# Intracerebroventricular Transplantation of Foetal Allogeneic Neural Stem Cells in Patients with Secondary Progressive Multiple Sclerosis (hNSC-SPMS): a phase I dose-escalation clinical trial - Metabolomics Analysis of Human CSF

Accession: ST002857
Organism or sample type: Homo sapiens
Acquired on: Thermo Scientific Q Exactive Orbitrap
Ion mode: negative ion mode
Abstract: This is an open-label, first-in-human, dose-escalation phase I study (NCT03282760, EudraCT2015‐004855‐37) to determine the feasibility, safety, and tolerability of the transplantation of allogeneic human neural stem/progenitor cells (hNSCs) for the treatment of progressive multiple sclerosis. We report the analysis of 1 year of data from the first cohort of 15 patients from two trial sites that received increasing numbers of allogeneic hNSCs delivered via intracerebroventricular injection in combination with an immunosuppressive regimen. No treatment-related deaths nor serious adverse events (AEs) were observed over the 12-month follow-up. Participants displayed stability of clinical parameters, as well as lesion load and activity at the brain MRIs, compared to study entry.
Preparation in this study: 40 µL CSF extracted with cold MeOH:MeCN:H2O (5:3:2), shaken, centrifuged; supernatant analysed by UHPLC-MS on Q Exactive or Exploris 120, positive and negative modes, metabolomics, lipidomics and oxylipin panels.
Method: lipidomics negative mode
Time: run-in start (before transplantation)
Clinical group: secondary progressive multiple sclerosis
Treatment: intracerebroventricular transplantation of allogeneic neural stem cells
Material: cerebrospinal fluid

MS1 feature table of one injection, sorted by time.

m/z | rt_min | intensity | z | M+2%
208.1165 | 1.23 | 1.2e4 | - | -
154.1056 | 1.23 | 1.1e4 | - | -
290.1517 | 1.23 | 1.0e4 | - | -
137.0708 | 1.24 | 1.1e5 | - | -
158.9381 | 1.24 | 3.1e4 | - | -
310.1776 | 1.24 | 1.3e4 | - | -
133.0760 | 1.24 | 1.3e4 | - | -
320.0336 | 1.24 | 1.2e4 | - | -
257.2398 | 1.24 | 1.1e4 | - | -
208.0969 | 1.24 | 1.1e4 | - | -
184.1168 | 1.24 | 1.0e4 | - | -
360.0174 | 1.24 | 1.4e4 | - | -
177.9675 | 1.24 | 1.3e4 | - | -
318.9949 | 1.24 | 1.1e4 | - | -
400.9986 | 1.24 | 8.7e3 | - | -
131.0352 | 1.24 | 8.4e3 | - | -
162.8924 | 1.25 | 5.2e4 | - | -
447.0812 | 1.25 | 1.4e4 | - | -
189.0063 | 1.25 | 1.4e4 | - | -
201.3218 | 1.25 | 1.2e4 | - | -
316.9788 | 1.25 | 1.1e4 | - | -
187.1079 | 1.25 | 1.0e4 | - | -
146.0235 | 1.25 | 9.1e3 | - | -
154.0863 | 1.26 | 5.8e4 | - | -
235.9783 | 1.26 | 2.1e4 | - | -
237.1361 | 1.26 | 1.7e4 | - | -
214.0979 | 1.26 | 1.7e4 | - | -
200.7275 | 1.26 | 1.2e4 | - | -
233.1047 | 1.26 | 1.1e4 | - | -
204.0776 | 1.26 | 1.0e4 | - | -
248.0794 | 1.26 | 4.2e4 | - | -
164.0900 | 1.26 | 1.3e4 | - | -
201.1030 | 1.26 | 1.2e4 | - | -
447.0346 | 1.26 | 1.1e4 | - | -
226.1560 | 1.26 | 1.1e4 | - | -
136.0392 | 1.26 | 1.0e4 | - | -
207.1134 | 1.27 | 6.5e4 | - | -
241.1196 | 1.27 | 1.6e4 | - | -
245.1404 | 1.27 | 1.3e4 | - | -
173.0922 | 1.27 | 1.2e4 | - | -
175.1332 | 1.27 | 1.1e4 | - | -
204.1231 | 1.27 | 1.1e4 | - | -
251.1507 | 1.27 | 1.1e4 | - | -
277.1562 | 1.27 | 1.1e4 | - | -
154.1056 | 1.27 | 1.0e4 | - | -
196.1337 | 1.27 | 9.1e3 | - | -
150.0662 | 1.28 | 1.0e5 | - | -
137.0708 | 1.28 | 9.9e4 | - | -
140.0705 | 1.28 | 8.1e4 | - | -
238.1555 | 1.28 | 2.2e4 | - | -
160.0970 | 1.28 | 1.7e4 | - | -
245.1509 | 1.28 | 1.7e4 | - | -
189.9786 | 1.28 | 1.4e4 | - | -
156.0558 | 1.28 | 1.4e4 | - | -
522.0835 | 1.28 | 1.3e4 | - | -
182.1008 | 1.28 | 1.3e4 | - | -
393.9634 | 1.28 | 8.7e3 | - | -
235.1448 | 1.28 | 2.4e4 | - | -
226.1197 | 1.28 | 1.5e4 | - | -
160.9345 | 1.28 | 1.5e4 | - | -
197.1172 | 1.28 | 1.0e4 | - | -
376.9877 | 1.29 | 1.6e4 | - | -
240.1356 | 1.29 | 1.1e4 | - | -
158.0351 | 1.29 | 9.2e3 | - | -
497.1675 | 1.30 | 2.7e4 | - | -
215.0091 | 1.30 | 2.7e4 | - | -
225.1602 | 1.30 | 2.0e4 | - | -
209.0668 | 1.30 | 1.3e4 | - | -
239.4492 | 1.30 | 3.4e4 | - | -
150.0548 | 1.30 | 2.2e4 | - | -
498.0935 | 1.30 | 1.4e4 | - | -
301.1670 | 1.30 | 1.4e4 | - | -
179.0702 | 1.30 | 1.1e4 | - | -
158.9745 | 1.31 | 9.3e4 | - | -
149.0709 | 1.31 | 8.1e4 | - | -
224.1403 | 1.31 | 4.4e4 | - | -
281.1512 | 1.31 | 1.6e4 | - | -
267.1355 | 1.31 | 1.5e4 | - | -
126.9036 | 1.31 | 1.4e4 | - | -
358.0140 | 1.31 | 1.3e4 | - | -
327.1928 | 1.31 | 1.2e4 | - | -
318.1828 | 1.31 | 1.2e4 | - | -
172.0873 | 1.31 | 8.5e3 | - | -
151.0695 | 1.31 | 6.3e3 | - | -
236.9919 | 1.32 | 9.2e4 | - | -
146.9648 | 1.32 | 6.1e4 | - | -
264.1352 | 1.32 | 2.8e4 | - | -
286.1665 | 1.32 | 2.4e4 | - | -
595.1002 | 1.32 | 1.3e4 | - | -
155.0605 | 1.32 | 9.2e3 | - | -
157.0860 | 1.32 | 3.5e4 | - | -
192.9806 | 1.32 | 2.4e4 | - | -
238.9900 | 1.32 | 1.9e4 | - | -
174.0010 | 1.32 | 1.8e4 | - | -
168.0018 | 1.32 | 1.7e4 | - | -
281.2491 | 1.32 | 1.6e4 | - | -
595.1220 | 1.32 | 1.5e4 | - | -
191.1281 | 1.32 | 1.4e4 | - | -
135.0440 | 1.32 | 1.2e4 | - | -
145.0971 | 1.32 | 1.0e4 | - | -
299.0512 | 1.33 | 2.3e4 | - | -
374.9920 | 1.33 | 1.6e4 | - | -
169.0859 | 1.33 | 1.2e4 | - | -
447.1343 | 1.34 | 5.0e4 | - | -
447.0827 | 1.34 | 1.5e4 | - | -
126.9999 | 1.34 | 1.0e4 | - | -
202.0289 | 1.34 | 6.4e4 | - | -
225.3765 | 1.34 | 4.8e4 | - | -
436.2059 | 1.34 | 2.5e4 | - | -
223.6823 | 1.34 | 1.8e4 | - | -
185.1285 | 1.34 | 1.5e4 | - | -
179.0558 | 1.34 | 1.4e4 | - | -
129.0544 | 1.34 | 1.1e4 | - | -
128.0705 | 1.34 | 8.3e3 | - | -
137.0344 | 1.34 | 8.0e3 | - | -
372.0661 | 1.35 | 1.8e4 | - | -
462.1382 | 1.35 | 1.7e4 | - | -
387.0266 | 1.35 | 1.2e4 | - | -
176.9592 | 1.35 | 1.0e4 | - | -
134.0458 | 1.35 | 7.7e3 | - | -
223.1218 | 1.36 | 5.7e4 | - | -
255.1961 | 1.36 | 3.3e4 | - | -
403.0530 | 1.36 | 1.3e4 | - | -
170.0926 | 1.36 | 1.3e4 | - | -
171.0767 | 1.36 | 9.4e3 | - | -
150.0662 | 1.37 | 7.5e4 | - | -
153.1022 | 1.37 | 7.4e4 | - | -
255.0547 | 1.37 | 3.3e4 | - | -
223.1328 | 1.37 | 3.1e4 | - | -
201.0614 | 1.37 | 2.3e4 | - | -
239.1638 | 1.37 | 2.3e4 | - | -
222.3180 | 1.37 | 2.2e4 | - | -
335.9754 | 1.37 | 1.7e4 | - | -
161.0446 | 1.37 | 5.7e4 | - | -
377.0581 | 1.37 | 5.4e4 | - | -
332.0524 | 1.37 | 4.4e4 | - | -
165.1023 | 1.37 | 3.2e4 | - | -
333.0494 | 1.37 | 2.4e4 | - | -
264.1716 | 1.37 | 2.1e4 | - | -
237.0434 | 1.37 | 1.6e4 | - | -
136.0503 | 1.37 | 1.3e4 | - | -
154.9460 | 1.37 | 1.2e4 | - | -
166.0612 | 1.37 | 1.2e4 | - | -
138.0661 | 1.37 | 1.1e4 | - | -
176.0918 | 1.37 | 1.1e4 | - | -
194.1297 | 1.37 | 1.0e4 | - | -
140.0705 | 1.38 | 8.8e4 | - | -
226.9868 | 1.38 | 8.5e4 | - | -
136.0392 | 1.38 | 9.6e3 | - | -
137.0708 | 1.39 | 1.0e5 | - | -
192.1020 | 1.39 | 1.9e4 | - | -
156.0557 | 1.39 | 1.4e4 | - | -
178.0867 | 1.39 | 1.4e4 | - | -
158.9744 | 1.39 | 1.1e5 | - | -
164.0819 | 1.39 | 7.8e4 | - | -
157.1223 | 1.39 | 7.0e4 | - | -
169.0974 | 1.39 | 6.1e4 | - | -
180.1022 | 1.39 | 3.8e4 | - | -
263.1517 | 1.39 | 2.4e4 | - | -
238.1198 | 1.39 | 2.2e4 | - | -
238.9898 | 1.39 | 2.0e4 | - | -
251.1399 | 1.39 | 2.0e4 | - | -
327.1929 | 1.39 | 1.8e4 | - | -
166.9928 | 1.39 | 1.8e4 | - | -
595.1217 | 1.39 | 1.6e4 | - | -
186.1573 | 1.39 | 1.3e4 | - | -
130.0860 | 1.39 | 1.2e4 | - | -
138.0912 | 1.39 | 8.5e3 | - | -
167.0817 | 1.40 | 6.9e4 | - | -
351.0344 | 1.40 | 2.2e4 | - | -
267.1356 | 1.40 | 1.8e4 | - | -
225.1597 | 1.40 | 1.7e4 | - | -
191.1281 | 1.40 | 1.4e4 | - | -
185.0815 | 1.40 | 1.1e4 | - | -
183.1132 | 1.41 | 1.1e5 | 1 | -
150.0662 | 1.41 | 8.8e4 | 1 | -
220.9955 | 1.41 | 3.3e4 | - | -
168.0657 | 1.41 | 2.4e4 | - | -
167.0897 | 1.41 | 2.0e4 | - | -
305.0313 | 1.41 | 2.0e4 | - | -
167.1179 | 1.41 | 1.6e4 | - | -
310.1775 | 1.41 | 1.5e4 | - | -
139.0501 | 1.41 | 1.3e4 | - | -
187.0976 | 1.41 | 1.1e4 | - | -
140.0705 | 1.41 | 8.8e4 | - | -
211.1084 | 1.41 | 5.7e4 | - | -
745.1384 | 1.41 | 2.5e4 | - | -
345.0344 | 1.41 | 2.3e4 | - | -
255.1718 | 1.41 | 1.7e4 | - | -
146.0812 | 1.41 | 1.7e4 | - | -
522.0837 | 1.41 | 1.5e4 | - | -
144.1019 | 1.41 | 1.5e4 | - | -
143.0813 | 1.41 | 1.4e4 | - | -
175.0614 | 1.41 | 1.2e4 | - | -
158.9744 | 1.42 | 1.0e5 | - | -
225.3765 | 1.42 | 5.2e4 | - | -
240.4470 | 1.42 | 2.2e4 | - | -
179.1013 | 1.42 | 1.6e4 | - | -
174.9537 | 1.42 | 1.2e4 | - | -
179.1179 | 1.42 | 1.1e4 | - | -
183.1021 | 1.43 | 1.5e4 | - | -
459.2029 | 1.43 | 5.0e4 | - | -
154.0974 | 1.43 | 3.0e4 | - | -
137.0708 | 1.44 | 9.7e4 | - | -
150.0079 | 1.44 | 8.8e4 | - | -
193.0977 | 1.44 | 5.0e4 | - | -
184.0972 | 1.44 | 4.1e4 | - | -
192.9805 | 1.44 | 3.9e4 | - | -
499.0903 | 1.44 | 2.1e4 | - | -
156.0656 | 1.44 | 1.8e4 | - | -
381.0712 | 1.45 | 6.6e4 | - | -
203.0289 | 1.45 | 6.0e4 | - | -
301.0846 | 1.45 | 4.9e4 | - | -
355.0005 | 1.45 | 2.8e4 | - | -
153.1022 | 1.45 | 1.1e5 | - | -
261.0417 | 1.45 | 1.0e5 | - | -
151.0051 | 1.45 | 8.7e4 | - | -
243.0354 | 1.45 | 6.0e4 | - | -
157.0347 | 1.45 | 5.2e4 | - | -
227.0037 | 1.45 | 5.2e4 | - | -
212.1287 | 1.45 | 4.8e4 | - | -
284.1619 | 1.45 | 4.2e4 | - | -
199.1082 | 1.45 | 3.2e4 | - | -
210.1127 | 1.45 | 3.0e4 | - | -
185.0924 | 1.45 | 2.6e4 | - | -
229.1097 | 1.45 | 2.1e4 | - | -
142.0862 | 1.45 | 1.9e4 | - | -
335.5704 | 1.46 | 1.1e5 | - | -
209.0304 | 1.46 | 7.9e4 | - | -
242.0384 | 1.46 | 7.0e4 | - | -
355.9984 | 1.46 | 6.6e4 | - | -
395.2439 | 1.46 | 6.5e4 | - | -
210.1243 | 1.46 | 4.8e4 | - | -
150.9876 | 1.46 | 4.2e4 | - | -
150.0116 | 1.46 | 3.5e4 | - | -
143.0701 | 1.46 | 3.5e4 | - | -
225.7568 | 1.46 | 3.4e4 | - | -
222.3174 | 1.46 | 3.2e4 | - | -
265.1556 | 1.46 | 3.2e4 | - | -
375.0423 | 1.46 | 2.6e4 | - | -
140.0817 | 1.46 | 2.4e4 | - | -
192.0770 | 1.46 | 2.0e4 | - | -
206.9961 | 1.47 | 1.1e5 | - | -
221.0484 | 1.47 | 9.4e4 | - | -
234.1247 | 1.47 | 5.0e4 | - | -
344.0388 | 1.47 | 4.2e4 | - | -
155.0813 | 1.47 | 4.1e4 | - | -
250.1559 | 1.47 | 3.8e4 | - | -
430.6857 | 1.47 | 3.6e4 | - | -
181.0975 | 1.48 | 8.3e4 | - | -
146.9647 | 1.48 | 6.8e4 | - | -
182.0816 | 1.48 | 6.1e4 | - | -
139.0865 | 1.48 | 4.4e4 | - | -
255.1349 | 1.48 | 3.5e4 | - | -
198.1237 | 1.48 | 2.6e4 | - | -
177.0661 | 1.48 | 2.2e4 | - | -
190.9853 | 1.48 | 2.0e4 | - | -
144.0555 | 1.48 | 1.7e4 | - | -
171.0767 | 1.48 | 1.4e4 | - | -
140.0705 | 1.49 | 1.0e5 | - | -
283.0856 | 1.49 | 9.3e4 | - | -
214.1444 | 1.49 | 2.6e4 | - | -
161.0445 | 1.50 | 5.5e4 | - | -
376.9877 | 1.50 | 2.3e4 | - | -
595.1218 | 1.50 | 1.8e4 | - | -
134.0599 | 1.50 | 1.7e4 | - | -
251.1399 | 1.50 | 2.4e4 | - | -
189.1024 | 1.50 | 2.1e4 | - | -
160.0971 | 1.50 | 1.7e4 | - | -
189.9786 | 1.50 | 1.5e4 | - | -
508.1214 | 1.50 | 1.2e4 | - | -
173.0815 | 1.50 | 1.0e4 | - | -
148.0757 | 1.51 | 5.1e4 | - | -
222.9382 | 1.51 | 4.7e4 | - | -
238.9689 | 1.51 | 3.1e4 | - | -
333.1383 | 1.51 | 2.5e4 | - | -
250.1192 | 1.51 | 2.3e4 | - | -
168.1134 | 1.51 | 2.2e4 | - | -
168.0019 | 1.51 | 1.7e4 | - | -
169.0161 | 1.51 | 1.1e4 | - | -
146.9648 | 1.52 | 6.4e4 | - | -
132.0441 | 1.52 | 1.9e4 | - | -
281.1511 | 1.52 | 1.7e4 | - | -
180.1134 | 1.52 | 1.7e4 | - | -
164.8945 | 1.52 | 1.6e4 | - | -
189.0774 | 1.52 | 1.4e4 | - | -
189.0063 | 1.52 | 1.3e4 | - | -
171.0667 | 1.52 | 1.3e4 | - | -
142.0862 | 1.52 | 1.2e4 | - | -
154.0862 | 1.52 | 7.0e4 | - | -
144.1019 | 1.52 | 1.9e4 | - | -
158.8921 | 1.52 | 1.6e4 | - | -
185.0809 | 1.52 | 9.5e3 | - | -
137.0709 | 1.53 | 9.8e4 | - | -
143.0451 | 1.53 | 7.7e4 | - | -
157.1223 | 1.53 | 6.1e4 | - | -
217.1089 | 1.53 | 2.5e4 | - | -
223.1075 | 1.53 | 2.4e4 | - | -
235.1448 | 1.53 | 2.2e4 | - | -
238.1198 | 1.53 | 1.7e4 | - | -
206.1293 | 1.53 | 1.6e4 | - | -
134.0348 | 1.53 | 1.1e4 | - | -
189.0667 | 1.53 | 1.1e4 | - | -
179.0930 | 1.54 | 1.7e4 | - | -
150.0549 | 1.54 | 1.7e4 | - | -
719.3434 | 1.54 | 1.5e4 | - | -
292.1672 | 1.54 | 1.3e4 | - | -
160.9345 | 1.54 | 9.5e3 | - | -
343.0372 | 1.54 | 7.0e4 | - | -
169.0608 | 1.54 | 1.4e4 | - | -
441.0176 | 1.54 | 1.2e4 | - | -
302.0228 | 1.55 | 1.9e4 | - | -
139.0501 | 1.55 | 1.4e4 | - | -
253.1197 | 1.55 | 1.3e4 | - | -
223.6768 | 1.55 | 1.1e4 | - | -
142.0498 | 1.55 | 7.7e3 | - | -
164.0820 | 1.56 | 6.9e4 | - | -
143.9903 | 1.56 | 1.4e4 | - | -
161.0446 | 1.56 | 5.0e4 | - | -
231.1136 | 1.56 | 1.3e4 | - | -
284.0305 | 1.56 | 1.2e4 | - | -
179.0704 | 1.56 | 1.1e4 | - | -
247.1200 | 1.56 | 1.1e4 | - | -
235.1090 | 1.56 | 1.1e4 | - | -
214.0977 | 1.56 | 9.3e3 | - | -
257.1755 | 1.56 | 8.9e3 | - | -
360.0475 | 1.57 | 2.8e4 | - | -
213.1240 | 1.57 | 2.0e4 | - | -
154.0975 | 1.57 | 2.0e4 | - | -
335.9753 | 1.57 | 1.5e4 | - | -
361.0447 | 1.57 | 1.5e4 | - | -
193.1088 | 1.57 | 1.4e4 | - | -
524.1355 | 1.57 | 1.1e4 | - | -
191.1182 | 1.57 | 1.1e4 | - | -
231.0901 | 1.57 | 1.0e4 | - | -
258.1245 | 1.57 | 7.7e3 | - | -
287.1518 | 1.58 | 1.5e4 | - | -
154.0499 | 1.58 | 1.3e4 | - | -
247.1445 | 1.58 | 1.2e4 | - | -
262.2028 | 1.58 | 8.8e3 | - | -
295.1664 | 1.58 | 8.3e3 | - | -
262.1195 | 1.58 | 8.1e3 | - | -
229.1093 | 1.58 | 2.0e4 | - | -
746.1379 | 1.58 | 1.1e4 | - | -
254.1509 | 1.58 | 1.1e4 | - | -
276.1716 | 1.58 | 1.0e4 | - | -
151.0601 | 1.59 | 1.3e4 | - | -
237.1609 | 1.59 | 1.0e4 | - | -
226.0067 | 1.60 | 5.4e4 | - | -
223.3792 | 1.60 | 1.9e4 | - | -
249.1354 | 1.60 | 1.5e4 | - | -
376.0247 | 1.60 | 1.1e4 | - | -
183.1382 | 1.60 | 1.1e4 | - | -
217.0752 | 1.60 | 9.1e3 | - | -
150.0118 | 1.61 | 2.7e4 | - | -
269.0133 | 1.61 | 1.4e4 | - | -
228.9658 | 1.61 | 1.1e4 | - | -
273.1360 | 1.61 | 1.1e4 | - | -
171.0665 | 1.61 | 1.1e4 | - | -
169.0609 | 1.61 | 1.0e4 | - | -
189.0066 | 1.61 | 9.9e3 | - | -
154.1057 | 1.61 | 9.2e3 | - | -
165.0854 | 1.61 | 7.0e3 | - | -
199.0974 | 1.61 | 7.6e3 | - | -
174.9538 | 1.62 | 1.3e4 | - | -
432.0328 | 1.62 | 1.2e4 | - | -
225.1854 | 1.63 | 9.2e3 | - | -
170.0926 | 1.63 | 9.0e3 | - | -
307.1917 | 1.63 | 4.2e4 | 1 | -
303.0029 | 1.63 | 1.0e4 | - | -
231.1247 | 1.64 | 1.4e4 | - | -
270.1543 | 1.64 | 8.4e3 | - | -
287.9945 | 1.67 | 1.1e4 | - | -
297.1820 | 1.67 | 8.7e3 | - | -
309.1746 | 1.67 | 3.4e4 | - | -
274.1566 | 1.67 | 1.4e4 | - | -
317.9767 | 1.67 | 1.3e4 | - | -
218.1294 | 1.67 | 1.2e4 | - | -
135.0441 | 1.67 | 1.1e4 | - | -
316.9789 | 1.67 | 1.1e4 | - | -
746.1374 | 1.67 | 1.1e4 | - | -
157.0508 | 1.67 | 9.9e3 | - | -
159.0666 | 1.67 | 8.1e3 | - | -
226.1560 | 1.67 | 7.8e3 | - | -
395.0690 | 1.68 | 1.0e5 | 1 | 36
317.0715 | 1.68 | 5.8e4 | - | -
173.0243 | 1.68 | 4.7e4 | - | -
313.6555 | 1.68 | 2.8e4 | - | -
297.5808 | 1.68 | 2.6e4 | - | -
430.0174 | 1.68 | 2.4e4 | 1 | -
312.4982 | 1.68 | 1.9e4 | - | -
498.0938 | 1.68 | 1.9e4 | - | -
477.0719 | 1.68 | 1.4e4 | - | -
178.5018 | 1.68 | 1.0e4 | - | -
301.0406 | 1.69 | 6.6e4 | - | -
135.0471 | 1.69 | 6.2e4 | 1 | -
333.0491 | 1.69 | 4.6e4 | - | -
349.0555 | 1.69 | 3.2e4 | - | -
317.0794 | 1.69 | 1.9e4 | - | -
351.0521 | 1.69 | 1.7e4 | - | -
